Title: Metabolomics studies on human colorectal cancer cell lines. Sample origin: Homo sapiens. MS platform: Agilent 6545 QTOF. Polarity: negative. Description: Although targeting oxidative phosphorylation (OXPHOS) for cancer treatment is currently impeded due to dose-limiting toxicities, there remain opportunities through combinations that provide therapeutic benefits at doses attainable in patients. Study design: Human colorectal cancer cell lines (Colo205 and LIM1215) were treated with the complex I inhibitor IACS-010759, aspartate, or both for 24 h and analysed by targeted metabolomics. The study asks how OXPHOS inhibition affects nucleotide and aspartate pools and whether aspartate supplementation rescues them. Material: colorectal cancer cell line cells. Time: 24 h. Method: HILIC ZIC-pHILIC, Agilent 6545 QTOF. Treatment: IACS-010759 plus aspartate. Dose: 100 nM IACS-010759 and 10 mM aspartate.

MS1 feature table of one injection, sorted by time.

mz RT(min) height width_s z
96.990 21.65 4.5e3 4 -
345.000 21.76 2.3e3 81 -
78.977 21.77 3.0e3 23 -
326.051 21.81 2.2e3 12 -
111.003 21.82 2.9e3 11 -
169.098 21.82 2.2e3 11 -
326.851 21.83 3.5e3 51 -
337.927 21.83 2.9e3 11 -
306.076 21.83 2.3e3 60 -
313.951 21.83 2.3e3 18 -
435.107 21.84 2.4e3 18 -
579.026 21.85 6.9e3 19 -
444.995 21.85 2.2e3 10 -
233.942 21.86 3.7e3 22 -
494.993 21.88 2.9e3 26 -
234.923 21.89 5.5e3 21 -
128.021 21.90 3.7e3 136 -
135.971 21.91 3.1e3 114 -
234.941 21.91 2.5e3 5 -
430.973 21.92 2.6e3 59 -
416.113 21.92 2.4e3 9 -
188.981 21.94 9.5e3 160 -
189.031 21.94 3.5e3 34 -
188.997 21.96 4.8e3 177 -
120.053 21.97 6.1e3 35 -
257.942 21.98 2.4e3 8 -
326.034 21.99 4.0e3 4 -
281.002 21.99 3.1e3 137 -
204.930 22.00 3.3e3 76 -
204.913 22.01 6.6e3 79 -
257.925 22.01 2.7e3 24 -
331.001 22.02 2.6e3 60 -
237.142 22.03 4.4e3 68 -
544.966 22.06 4.4e3 143 -
147.029 22.06 2.3e3 55 -
111.001 22.07 2.2e3 11 -
416.112 22.08 2.6e3 9 -
603.987 22.08 2.6e3 13 -
337.926 22.09 2.8e3 3 -
244.905 22.11 3.8e3 77 -
380.976 22.11 3.3e3 112 -
257.930 22.15 2.8e3 9 -
330.979 22.17 4.5e3 121 -
444.996 22.17 2.4e3 14 -
174.971 22.18 7.5e3 6 -
337.926 22.18 3.2e3 7 -
139.014 22.18 2.6e3 62 -
434.097 22.20 2.3e3 77 -
310.876 22.25 3.2e3 43 -
137.936 22.27 3.7e3 126 -
807.990 22.27 3.0e3 534 -
418.099 22.28 3.8e3 4 -
257.924 22.28 2.9e3 23 -
435.107 22.29 2.8e3 13 1
394.998 22.33 2.8e3 47 -
197.975 22.33 2.3e3 122 -
233.038 22.34 2.4e3 26 -
336.919 22.35 2.4e3 13 -
210.972 22.36 5.4e3 161 -
164.984 22.37 4.4e3 90 -
293.175 22.37 2.7e3 100 -
115.934 22.38 3.8e3 178 -
238.996 22.38 2.3e3 26 -
115.920 22.39 6.8e3 210 -
311.168 22.39 2.7e3 85 -
139.000 22.41 3.8e3 18 -
560.900 22.41 3.5e3 22 -
231.004 22.42 3.0e3 91 -
289.950 22.43 3.2e3 41 -
122.982 22.43 2.8e3 33 -
326.052 22.44 2.4e3 4 -
544.992 22.44 2.2e3 11 -
234.940 22.45 3.7e3 25 -
444.995 22.45 2.6e3 14 -
238.979 22.46 4.1e3 214 -
86.011 22.47 3.9e3 115 -
188.052 22.47 2.4e3 39 -
255.232 22.48 3.2e3 118 -
430.973 22.50 2.6e3 74 -
138.985 22.51 7.0e3 69 -
122.983 22.53 3.1e3 57 -
352.098 22.54 7.5e3 18 -
416.088 22.54 5.4e3 170 -
210.990 22.54 3.2e3 81 -
494.992 22.54 2.9e3 24 -
139.013 22.54 2.4e3 11 -
326.031 22.55 5.6e3 57 -
188.939 22.55 4.8e3 118 -
373.084 22.55 2.8e3 24 -
111.001 22.55 2.4e3 32 -
122.968 22.58 6.1e3 156 -
270.939 22.58 3.0e3 105 -
287.953 22.59 4.2e3 101 -
310.922 22.59 4.1e3 15 -
394.998 22.59 2.7e3 10 -
312.900 22.59 2.6e3 80 -
196.921 22.59 2.6e3 29 -
198.971 22.60 7.3e3 523 -
223.170 22.60 3.8e3 75 -
239.158 22.60 2.6e3 84 -
233.020 22.62 4.4e3 72 -
234.940 22.62 3.9e3 5 -
188.955 22.62 2.5e3 45 -
100.946 22.63 2.3e3 109 -
419.078 22.64 2.4e3 61 -
237.142 22.65 4.4e3 26 -
603.988 22.65 2.4e3 3 -
209.976 22.65 2.4e3 49 -
189.031 22.67 3.7e3 43 -
120.053 22.68 5.1e3 24 -
139.000 22.68 3.5e3 9 -
258.940 22.69 4.6e3 99 -
336.898 22.70 4.6e3 141 -
199.955 22.71 2.6e3 40 -
326.051 22.72 3.2e3 17 -
310.876 22.72 2.7e3 20 -
234.940 22.73 3.8e3 13 -
435.107 22.73 3.0e3 12 -
444.995 22.73 2.3e3 17 -
353.079 22.74 3.9e3 95 1
370.868 22.74 3.3e3 104 -
231.003 22.76 2.2e3 3 -
517.065 22.76 2.2e3 20 -
155.962 22.77 7.3e3 146 -
603.989 22.78 2.2e3 4 -
352.097 22.81 7.0e3 65 1
188.035 22.81 4.9e3 131 -
189.047 22.81 2.3e3 14 -
394.999 22.83 2.4e3 5 -
494.992 22.85 2.6e3 18 -
132.937 22.85 2.4e3 119 -
345.000 22.88 2.2e3 30 -
228.931 22.89 3.1e3 120 -
288.970 22.90 7.2e3 131 -
231.004 22.90 2.5e3 22 -
313.930 22.91 9.2e3 132 -
293.911 22.91 2.6e3 31 -
391.930 22.91 2.5e3 41 -
189.032 22.92 3.7e3 38 -
325.184 22.92 2.5e3 91 -
366.927 22.94 4.2e3 103 -
78.977 22.94 3.7e3 55 -
238.981 22.94 3.5e3 6 -
310.876 22.96 2.8e3 16 -
144.991 22.98 2.4e3 24 -
416.112 23.00 3.1e3 70 -
433.067 23.00 2.3e3 135 -
326.031 23.01 5.4e3 14 -
326.050 23.03 3.1e3 5 -
257.927 23.03 2.5e3 10 -
267.159 23.04 2.4e3 91 -
165.018 23.06 2.7e3 40 -
310.902 23.08 1.0e4 131 -
258.940 23.08 4.9e3 21 -
234.923 23.09 8.0e3 79 -
603.987 23.09 2.6e3 8 -
435.108 23.10 3.2e3 11 -
144.045 23.14 4.8e3 93 -
144.060 23.14 2.5e3 93 -
188.052 23.15 2.5e3 72 -
418.098 23.16 3.9e3 19 -
828.990 23.17 2.8e3 718 -
294.899 23.18 3.9e3 125 -
156.946 23.20 9.2e3 163 -
233.942 23.20 5.4e3 134 -
132.923 23.20 3.9e3 161 -
326.032 23.21 5.7e3 57 -
78.978 23.21 3.9e3 22 -
336.919 23.22 2.3e3 45 -
120.053 23.23 5.8e3 22 -
293.891 23.23 5.1e3 111 -
214.914 23.23 4.5e3 119 -
281.003 23.23 2.7e3 32 -
494.993 23.23 2.4e3 7 -
156.960 23.24 5.1e3 9 -
133.014 23.24 3.3e3 124 -
394.998 23.24 2.7e3 47 -
292.911 23.25 9.9e3 141 -
234.941 23.26 4.0e3 14 -
293.911 23.27 2.5e3 9 -
238.997 23.29 2.4e3 7 -
326.051 23.33 3.1e3 10 -
257.925 23.33 2.8e3 26 -
310.922 23.34 5.1e3 9 -
120.053 23.35 5.3e3 37 -
231.005 23.35 2.3e3 28 -
233.039 23.39 2.5e3 24 -
311.901 23.40 2.8e3 93 -
313.951 23.44 4.9e3 136 -
391.908 23.44 4.0e3 112 -
189.034 23.45 2.8e3 9 -
418.098 23.47 4.1e3 14 -
137.951 23.47 2.3e3 26 -
78.977 23.48 3.7e3 72 -
326.051 23.48 2.9e3 18 -
196.921 23.49 3.7e3 16 -
210.990 23.51 2.7e3 43 -
188.955 23.52 2.6e3 63 -
156.959 23.54 5.0e3 11 -
197.975 23.54 2.5e3 34 -
139.013 23.57 2.5e3 39 -
237.143 23.58 5.0e3 76 -
234.924 23.61 6.5e3 45 -
197.958 23.61 4.4e3 197 -
258.940 23.62 4.9e3 44 -
163.988 23.63 2.2e3 24 -
418.098 23.67 3.5e3 16 -
237.141 23.69 4.9e3 8 -
122.984 23.69 2.7e3 49 -
189.031 23.71 3.2e3 11 -
189.034 23.79 3.2e3 12 -
86.011 23.80 3.2e3 67 -
156.960 23.81 5.0e3 7 -
234.940 23.81 3.2e3 5 -
310.923 23.83 4.4e3 11 -
326.052 23.89 3.0e3 11 -
238.996 23.91 2.3e3 16 -
100.933 23.92 4.2e3 85 -
435.106 23.94 3.7e3 26 -
302.928 23.96 2.3e3 11 -
257.926 23.97 2.6e3 34 -
197.909 24.01 2.5e3 14 -
270.889 24.02 4.6e3 55 -
210.990 24.03 2.3e3 34 -
350.881 24.04 6.8e3 24 -
428.838 24.06 3.1e3 32 -
603.989 24.07 2.6e3 6 -
326.034 24.09 5.4e3 9 -
234.940 24.09 3.0e3 6 -
326.052 24.10 2.9e3 17 -
242.980 24.10 2.5e3 202 -
177.911 24.12 4.4e3 59 -
178.910 24.13 3.0e3 52 -
159.907 24.14 4.4e3 62 -
120.053 24.15 5.6e3 23 -
239.158 24.16 2.7e3 47 -
274.883 24.18 1.1e4 53 -
237.143 24.18 6.0e3 56 -
156.959 24.18 4.1e3 15 -
192.927 24.19 9.7e3 60 -
117.942 24.19 8.6e3 52 -
178.893 24.20 3.9e3 40 -
1037.930 24.21 4.4e3 63 -
350.881 24.22 6.3e3 11 -
118.929 24.22 5.6e3 39 -
258.941 24.22 4.5e3 32 -
336.898 24.22 3.8e3 82 -
234.941 24.22 2.9e3 16 -
273.902 24.23 8.5e3 57 -
114.947 24.23 3.8e3 63 -
418.097 24.23 3.3e3 7 -
270.908 24.24 2.7e3 28 -
428.837 24.27 2.7e3 22 1
302.928 24.27 2.6e3 41 -
310.922 24.28 3.2e3 13 -
1116.908 24.29 2.3e3 89 1
197.906 24.30 3.3e3 45 -
177.896 24.31 7.5e3 64 -
174.900 24.32 3.2e3 50 -
159.892 24.34 9.2e3 61 -
114.934 24.34 7.9e3 56 -
156.948 24.34 5.5e3 7 -
1115.907 24.36 5.7e3 81 -
258.938 24.37 4.0e3 7 -
603.988 24.38 2.2e3 6 -
118.929 24.42 4.6e3 16 -
122.985 24.45 2.3e3 17 -
96.989 24.46 4.6e3 5 -
416.091 24.47 3.5e3 8 -
178.894 24.50 3.2e3 7 -
178.910 24.50 2.9e3 7 -
156.960 24.53 3.2e3 11 -
197.911 24.55 2.2e3 6 -
350.881 24.58 3.1e3 16 -
292.895 24.60 6.0e3 4 -
112.937 24.66 4.8e3 20 -
329.092 24.66 3.5e3 76 1
112.951 24.66 2.3e3 22 -
326.031 24.67 5.0e3 35 -
352.097 24.67 2.4e3 22 -
198.969 24.71 6.7e3 9 -
198.959 24.73 9.5e3 13 -
225.004 24.73 3.0e3 34 -
303.544 24.74 2.5e3 32 -
257.928 24.74 2.2e3 14 -
268.012 24.75 3.6e3 5 -
137.987 24.76 3.1e3 195 -
232.941 24.78 6.2e3 7 -
418.098 24.80 4.2e3 11 1
517.069 24.80 2.3e3 11 -
245.918 24.80 2.3e3 144 -
116.982 24.81 3.5e3 39 -
235.007 24.81 3.3e3 26 -
233.039 24.81 2.7e3 82 -
433.067 24.81 2.3e3 85 -
198.954 24.82 9.7e3 9 -
418.076 24.82 7.7e3 212 -
344.063 24.82 2.7e3 15 -
344.041 24.83 4.9e3 15 -
603.987 24.83 2.6e3 7 -
334.544 24.84 2.5e3 50 -
314.886 24.84 2.4e3 44 -
197.958 24.85 3.4e3 39 -
242.979 24.85 2.3e3 9 -
325.538 24.86 2.5e3 26 -
240.998 24.86 2.4e3 127 -
254.918 24.90 2.3e3 49 -
258.940 24.91 3.6e3 26 -
347.103 24.91 2.8e3 82 -
483.732 24.91 2.3e3 21 -
178.907 24.92 2.7e3 38 -
139.001 24.92 2.4e3 78 -
350.860 24.93 3.7e3 20 -
344.063 24.93 3.0e3 10 -
174.972 24.93 2.3e3 9 -
252.998 24.94 4.3e3 14 -
253.018 24.95 8.0e3 15 -
426.078 24.96 3.0e3 41 -
189.047 24.96 2.7e3 28 -
196.921 24.98 5.4e3 11 -
146.039 24.99 5.7e3 399 -
326.031 24.99 5.6e3 34 -
251.031 24.99 2.3e3 34 -
88.988 25.00 5.1e3 52 -
242.963 25.00 3.5e3 6 -
326.051 25.00 3.1e3 18 -
335.041 25.03 3.5e3 27 -
232.930 25.12 6.9e3 26 -
145.113 25.12 2.6e3 17 -
145.098 25.13 6.1e3 12 -
268.029 25.17 2.8e3 26 -
89.000 25.18 2.9e3 60 -
342.047 25.18 2.6e3 69 -
258.939 25.19 3.6e3 3 -
562.881 25.20 4.4e3 5 -
335.036 25.21 3.4e3 9 -
344.062 25.24 3.3e3 15 -
197.963 25.25 3.0e3 11 -
174.959 25.26 2.4e3 4 -
436.110 25.27 3.9e3 5 -
188.998 25.27 2.4e3 100 -
120.972 25.31 5.8e3 153 -
466.892 25.33 3.9e3 35 -
388.914 25.35 8.7e3 11 1
258.941 25.37 3.1e3 11 -
250.967 25.38 3.5e3 110 -
196.921 25.44 3.8e3 5 -
258.939 25.49 3.6e3 22 -
78.978 25.51 2.6e3 32 -
326.052 25.53 2.5e3 9 -
250.947 25.54 5.8e3 161 -
487.882 25.56 2.6e3 6 -
268.009 25.60 5.0e3 208 -
466.891 25.62 4.0e3 11 -
120.988 25.63 4.9e3 126 -
310.935 25.64 3.2e3 17 -
390.912 25.64 2.4e3 22 -
526.070 25.69 2.3e3 32 -
486.901 25.70 6.6e3 7 -
492.859 25.70 2.4e3 9 -
388.913 25.71 9.4e3 7 -
330.923 25.71 4.2e3 106 -
232.931 25.72 5.9e3 21 -
196.908 25.76 4.8e3 44 -
310.935 25.82 3.6e3 4 -
389.914 25.82 2.6e3 11 -
329.946 25.83 2.4e3 22 -
418.099 25.87 3.5e3 4 -
257.926 25.87 2.4e3 10 -
436.110 25.88 4.2e3 28 1
197.973 25.89 2.3e3 5 -
136.950 25.91 3.4e3 27 -
370.885 25.91 2.3e3 79 -
197.958 25.95 3.5e3 20 -
174.957 25.95 2.8e3 32 -
388.914 25.96 9.6e3 7 -
410.901 25.96 3.5e3 76 -
191.036 25.97 7.1e3 126 -
336.901 26.00 3.3e3 20 -
326.031 26.02 4.2e3 45 -
344.063 26.04 3.0e3 37 -
510.876 26.05 8.6e3 137 1
468.867 26.05 2.5e3 64 -
238.126 26.06 2.6e3 14 -
326.051 26.07 2.4e3 11 -
310.935 26.09 3.6e3 9 -
196.921 26.10 2.4e3 7 -
562.882 26.13 9.6e3 5 -
634.074 26.13 2.8e3 94 -
329.946 26.13 2.3e3 9 -
432.897 26.14 2.5e3 130 -
205.035 26.14 2.3e3 97 -
173.120 26.14 2.2e3 24 -
173.104 26.15 3.9e3 19 -
111.009 26.15 2.8e3 83 -
197.966 26.15 2.6e3 5 -
78.978 26.16 2.8e3 28 -
390.912 26.16 2.6e3 14 -
335.040 26.17 3.4e3 24 -
273.883 26.17 2.3e3 4 -
